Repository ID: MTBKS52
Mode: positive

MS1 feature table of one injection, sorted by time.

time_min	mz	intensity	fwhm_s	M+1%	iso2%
17.89	293.866	3.5e1	5	-	-
17.91	126.965	2.6e1	4	-	-
17.91	245.880	1.4e1	7	-	-
17.91	346.799	9.3e0	4	-	-
17.92	171.994	4.0e1	7	-	-
17.92	165.992	3.7e1	4	-	-
17.92	102.096	1.1e1	8	-	-
17.92	416.780	9.1e0	3	-	-
17.93	494.814	3.1e1	3	-	-
17.93	129.956	2.1e1	5	-	-
17.93	127.972	1.9e1	7	-	-
17.93	112.523	9.1e0	3	-	-
17.94	272.900	2.0e1	7	-	-
17.94	136.465	1.7e1	2	-	-
17.94	131.975	1.5e1	5	-	-
17.94	125.474	9.1e0	7	-	-
17.94	494.805	2.8e1	6	-	-
17.94	376.805	1.2e1	5	-	-
17.94	364.796	9.1e0	5	-	-
17.95	171.998	4.5e1	14	-	-
17.95	110.522	4.4e1	10	-	-
17.95	256.897	3.6e1	7	-	-
17.95	139.001	3.1e1	8	-	-
17.95	305.905	2.2e1	4	-	-
17.96	145.939	4.0e1	5	-	-
17.96	156.976	3.8e1	9	-	-
17.96	276.902	3.1e1	6	-	-
17.96	285.893	2.9e1	5	-	-
17.96	151.955	1.9e1	2	-	-
17.96	109.022	1.8e1	5	-	-
17.96	109.970	1.2e1	4	-	-
17.96	121.965	8.1e0	6	-	-
17.97	244.879	2.5e1	5	-	-
17.97	117.937	1.6e1	6	-	-
17.97	492.741	1.4e1	4	-	-
17.98	143.966	4.4e1	3	-	-
17.98	318.801	3.1e1	5	-	-
17.98	109.025	1.9e1	6	-	-
17.98	223.996	1.7e1	4	-	-
17.98	243.891	8.1e0	7	-	-
17.98	452.729	6.5e0	5	-	-
17.98	179.996	6.1e0	4	-	-
17.99	276.910	3.1e1	4	-	-
17.99	146.984	2.2e1	5	-	-
17.99	294.861	1.7e1	6	-	-
17.99	126.960	1.4e1	7	-	-
17.99	204.975	1.2e1	4	-	-
17.99	100.931	1.0e1	2	-	-
17.99	425.790	9.2e0	3	-	-
17.99	180.996	2.2e1	7	-	-
17.99	230.888	2.0e1	5	-	-
17.99	213.893	1.8e1	4	-	-
17.99	239.890	1.0e1	4	-	-
18.00	183.987	4.0e1	5	-	-
18.01	480.722	3.4e1	5	-	-
18.01	481.732	1.8e1	9	-	-
18.01	148.472	1.6e1	11	-	-
18.01	127.463	1.4e1	9	-	-
18.01	165.987	1.4e1	5	-	-
18.01	671.633	1.0e1	4	-	-
18.01	113.015	1.0e1	3	-	-
18.02	140.967	2.9e1	4	-	-
18.02	137.991	1.9e1	8	-	-
18.02	145.930	1.7e1	5	-	-
18.03	140.961	2.6e1	10	-	-
18.03	289.904	1.6e1	5	-	-
18.03	271.900	1.4e1	5	-	-
18.03	102.512	7.1e0	4	-	-
18.03	108.964	6.1e0	4	-	-
18.04	263.873	4.2e1	11	-	-
18.04	361.806	2.1e1	8	-	-
18.04	421.795	6.8e0	5	-	-
18.04	640.637	6.1e0	5	-	-
18.05	112.963	3.6e1	7	-	-
18.05	318.796	3.4e1	5	-	-
18.05	184.988	3.0e1	4	-	-
18.05	124.959	1.1e1	5	-	-
18.05	131.974	1.6e1	6	-	-
18.05	297.890	1.3e1	8	-	-
18.05	264.882	1.3e1	5	-	-
18.05	478.731	1.2e1	3	-	-
18.06	276.899	2.9e1	4	-	-
18.06	127.459	1.3e1	11	-	-
18.06	206.439	1.2e1	5	-	-
18.07	115.969	4.4e1	5	-	-
18.07	451.799	1.5e1	2	-	-
18.07	449.807	9.7e0	2	-	-
18.07	136.468	9.1e0	4	-	-
18.08	156.009	3.4e1	4	-	-
18.08	256.888	2.9e1	5	-	-
18.08	480.715	2.3e1	4	-	-
18.08	238.380	1.5e1	6	-	-
18.08	217.860	1.4e1	9	-	-
18.09	361.797	2.2e1	4	-	-
18.09	127.966	1.6e1	4	-	-
18.09	141.888	9.1e0	4	-	-
18.10	406.792	1.6e1	3	-	-
18.10	464.735	1.2e1	6	-	-
18.10	414.760	2.0e1	6	40	-
18.10	102.092	1.2e1	10	-	-
18.10	206.922	5.1e0	7	-	-
18.11	334.874	2.6e1	6	-	-
18.11	184.992	2.1e1	7	-	-
18.11	156.971	1.8e1	3	-	-
18.11	125.473	1.2e1	9	-	-
18.11	103.960	1.0e1	6	-	-
18.11	208.943	6.1e0	3	-	-
18.12	316.803	8.2e0	3	-	-
18.12	148.476	8.1e0	5	-	-
18.12	157.971	6.7e0	4	-	-
18.12	522.708	4.2e0	3	-	-
18.13	180.991	1.5e1	4	-	-
18.13	225.891	1.1e1	5	-	-
18.13	213.890	9.1e0	5	-	-
18.14	183.994	2.3e1	4	-	-
18.15	115.972	4.4e1	9	-	-
18.15	145.965	2.7e1	4	-	-
18.15	166.454	5.1e0	4	-	-
18.15	100.962	4.1e0	4	-	-
18.16	245.867	7.1e0	4	-	-
18.16	102.951	5.1e0	4	-	-
18.16	140.991	1.7e1	6	-	-
18.16	169.978	1.4e1	3	-	-
18.16	451.793	1.1e1	4	-	-
18.17	291.874	1.3e1	6	-	-
18.17	137.995	8.0e0	4	-	-
18.17	141.845	5.1e0	4	-	-
18.18	414.749	1.9e1	5	-	-
18.18	163.941	5.1e0	7	-	-
18.20	140.963	2.7e1	6	-	-
18.20	338.857	1.5e1	5	-	-
18.20	234.948	1.4e1	6	-	-
18.21	304.891	2.3e1	4	-	-
18.21	293.855	1.9e1	5	-	-
18.21	105.974	6.1e0	5	-	-
18.21	310.851	1.2e1	7	-	-
18.22	112.962	2.3e1	4	-	-
18.22	131.979	1.2e1	5	-	-
18.22	155.971	6.1e0	5	-	-
18.23	117.935	1.6e1	5	-	-
18.23	160.989	1.5e1	3	-	-
18.24	107.073	6.1e0	5	-	-
18.25	570.692	5.1e0	4	-	-
18.26	235.873	9.1e0	3	-	-
18.26	278.890	7.1e0	4	-	-
18.27	263.878	2.7e1	4	-	-
18.27	193.926	2.6e1	7	-	-
18.27	481.729	7.3e0	4	-	-
18.27	316.806	4.1e0	4	-	-
18.29	201.013	2.9e1	5	-	-
18.29	117.940	1.6e1	3	-	-
18.29	338.851	1.4e1	9	-	-
18.29	158.008	6.5e0	7	-	-
18.30	149.957	1.8e1	4	-	-
18.30	138.978	7.3e0	9	-	-
18.30	299.922	5.8e0	6	-	-
18.30	108.961	5.2e0	4	-	-
18.32	156.011	1.4e1	3	-	-
18.32	141.002	1.1e1	3	-	-
18.32	103.956	8.1e0	3	-	-
18.32	287.899	3.9e1	6	-	-
18.32	241.890	2.6e1	9	-	-
18.32	135.949	1.2e1	4	-	-
18.32	169.981	5.1e0	6	-	-
18.32	210.936	5.1e0	5	-	-
18.33	131.974	1.0e1	7	-	-
18.35	110.981	4.1e0	4	-	-
18.36	236.953	1.0e1	4	-	-
18.37	108.966	1.0e1	4	-	-
18.37	156.972	1.0e1	5	-	-
18.37	125.967	6.7e0	7	-	-
18.38	145.937	2.5e1	5	-	-
18.38	146.938	9.3e0	3	-	-
18.38	102.952	5.1e0	6	-	-
18.38	139.027	5.1e0	2	-	-
18.38	118.950	3.4e1	6	-	-
18.38	115.969	2.8e1	6	-	-
18.39	100.936	9.1e0	6	-	-
18.40	218.874	5.1e0	6	-	-
18.41	193.924	2.3e1	4	-	-
18.43	102.096	1.4e1	7	-	-
18.43	135.946	2.0e1	4	-	-
18.44	111.020	1.5e1	7	-	-
18.44	149.956	1.0e1	5	-	-
18.45	103.958	5.1e0	3	-	-
18.46	293.850	8.1e0	3	-	-
18.46	236.942	6.1e0	4	-	-
18.47	110.019	9.0e0	5	-	-
18.48	111.972	1.9e1	3	-	-
18.48	107.955	1.2e1	6	-	-
18.48	107.075	6.5e0	5	-	-
18.49	154.972	1.7e1	4	-	-
18.49	128.956	4.1e1	15	-	-
18.49	108.962	6.1e0	7	-	-
18.50	163.945	1.2e1	8	-	-
18.50	140.956	1.1e1	5	-	-
18.51	155.007	3.6e1	6	-	-
18.51	114.972	2.1e1	8	-	-
18.52	247.867	6.1e0	4	-	-
18.53	202.020	7.1e0	5	-	-
18.53	100.514	5.1e0	9	-	-
18.53	125.969	4.7e0	5	-	-
18.54	153.963	5.1e0	4	-	-
18.54	116.943	5.1e0	4	-	-
18.55	220.046	5.3e0	3	-	-
18.56	159.971	2.3e1	5	-	-
18.57	140.965	1.4e1	6	-	-
18.58	185.990	2.0e1	6	-	-
18.59	201.013	2.1e1	4	-	-
18.60	303.890	1.1e1	4	-	-
18.60	112.957	1.1e1	4	-	-
18.60	100.935	1.5e1	18	-	-
18.61	115.975	1.1e1	6	-	-
18.61	116.953	9.1e0	2	-	-
18.61	276.896	6.1e0	5	-	-
18.61	255.853	4.1e0	6	-	-
18.62	117.940	2.9e1	16	-	-
18.63	130.974	3.0e1	7	-	-
18.63	156.010	9.5e0	4	-	-
18.63	420.775	5.1e0	5	-	-
18.64	145.934	2.5e1	7	-	-
18.64	107.068	6.1e0	5	-	-
18.65	262.869	2.0e1	4	-	-
18.66	101.970	5.1e0	4	-	-
18.68	201.015	1.6e1	9	-	-
18.69	178.000	8.1e0	5	-	-
18.71	155.008	4.0e1	13	-	-
18.71	139.968	4.4e1	4	-	-
18.71	102.091	1.2e1	4	-	-
18.71	107.951	1.1e1	8	-	-
18.71	119.947	6.5e0	5	-	-
18.72	246.870	2.4e1	7	-	-
18.73	139.970	4.2e1	9	-	-
18.73	193.924	1.2e1	6	-	-
18.73	111.981	9.9e0	4	-	-
18.74	408.798	1.5e1	9	-	-
18.74	140.998	8.1e0	3	-	-
18.75	135.950	4.2e1	23	-	-
18.76	145.935	3.2e1	7	-	-
18.76	160.996	2.4e1	5	-	-
18.76	142.970	3.9e1	4	-	-
18.78	154.964	8.9e0	4	-	-
18.78	259.899	7.1e0	4	-	-
18.78	468.808	5.1e0	4	-	-
18.79	193.928	2.1e1	5	-	-
18.79	146.942	2.0e1	6	-	-
18.80	145.930	2.4e1	6	-	-
18.80	159.975	2.0e1	5	-	-
18.81	160.992	2.1e1	5	-	-
18.82	130.969	2.8e1	7	-	-
18.83	140.962	1.2e1	7	-	-
18.83	111.971	9.1e0	3	-	-
18.84	102.092	1.7e1	4	-	-
18.84	133.949	6.1e0	3	-	-
18.84	107.074	5.1e0	9	-	-
18.86	102.096	1.6e1	5	-	-
18.86	140.990	7.1e0	3	-	-
18.86	106.999	5.1e0	4	-	-
18.87	130.975	2.0e1	8	-	-
18.87	160.989	2.0e1	4	-	-
18.87	163.945	1.8e1	11	-	-
18.87	414.754	6.1e0	5	-	-
18.89	241.888	1.5e1	6	-	-
18.91	107.955	2.2e1	7	-	-
18.91	101.966	7.1e0	4	-	-
18.91	156.012	5.1e0	3	-	-
18.93	363.801	1.0e1	5	-	-
18.93	137.976	7.1e0	7	-	-
18.97	143.963	3.5e1	5	-	-
18.97	260.879	6.1e0	5	-	-
18.98	139.969	3.8e1	3	-	-
18.98	193.920	1.3e1	2	-	-
18.99	201.010	1.4e1	8	-	-
18.99	125.962	5.1e0	4	-	-
19.00	129.964	6.1e0	5	-	-
19.01	185.992	1.3e1	3	-	-
19.01	297.078	1.0e1	3	-	-
19.02	139.967	2.8e1	8	-	-
19.02	146.944	2.0e1	9	-	-
19.03	142.970	3.4e1	9	-	-
19.04	135.951	4.4e1	20	-	-
19.04	155.007	2.8e1	18	-	-
19.05	117.939	3.5e1	17	-	-
19.06	111.971	8.1e0	8	-	-
19.08	143.966	4.5e1	37	-	-
19.08	186.959	1.8e1	4	-	-
19.09	262.867	1.1e1	8	-	-
19.10	102.094	1.5e1	4	-	-
19.10	276.899	7.1e0	4	-	-
19.12	195.929	7.7e0	4	-	-
19.13	142.968	3.3e1	9	-	-
19.14	100.934	1.4e1	4	-	-
19.14	106.996	6.1e0	5	-	-
19.15	145.936	3.3e1	10	-	-
19.16	160.994	2.1e1	6	-	-
19.17	185.982	1.4e1	3	-	-
19.18	184.989	8.1e0	4	-	-
19.18	103.962	4.2e0	4	-	-
19.21	140.996	5.1e0	6	-	-
19.22	156.020	7.1e0	4	-	-
19.23	182.968	1.4e1	5	-	-
19.24	139.967	1.9e1	6	-	-
19.24	107.952	1.8e1	5	-	-
19.25	159.970	1.7e1	7	-	-
19.25	263.873	1.0e1	6	-	-
19.26	146.948	1.7e1	2	-	-
19.27	145.938	3.8e1	4	-	-
19.27	107.957	1.6e1	4	-	-
19.29	155.010	2.1e1	3	-	-
19.30	186.966	1.9e1	5	-	-
19.30	100.938	1.4e1	5	-	-
19.30	453.790	1.0e1	4	-	-
19.30	184.988	5.1e0	3	-	-
19.32	114.973	1.3e1	9	-	-
19.34	145.935	3.3e1	6	-	-
19.34	102.094	1.5e1	9	-	-
19.36	107.955	1.0e1	7	-	-
19.37	143.962	3.7e1	5	-	-
19.38	160.994	1.1e1	7	-	-
19.39	159.974	1.6e1	5	-	-
19.40	142.966	2.2e1	3	-	-
19.41	275.904	5.1e0	6	-	-
19.42	139.971	1.7e1	5	-	-
19.42	201.012	1.4e1	4	-	-
19.42	139.022	7.1e0	3	-	-
19.44	145.939	3.4e1	3	-	-
19.44	155.007	2.9e1	4	-	-
19.45	241.895	2.4e1	5	-	-
19.45	158.001	7.1e0	5	-	-
19.47	155.003	2.3e1	4	-	-
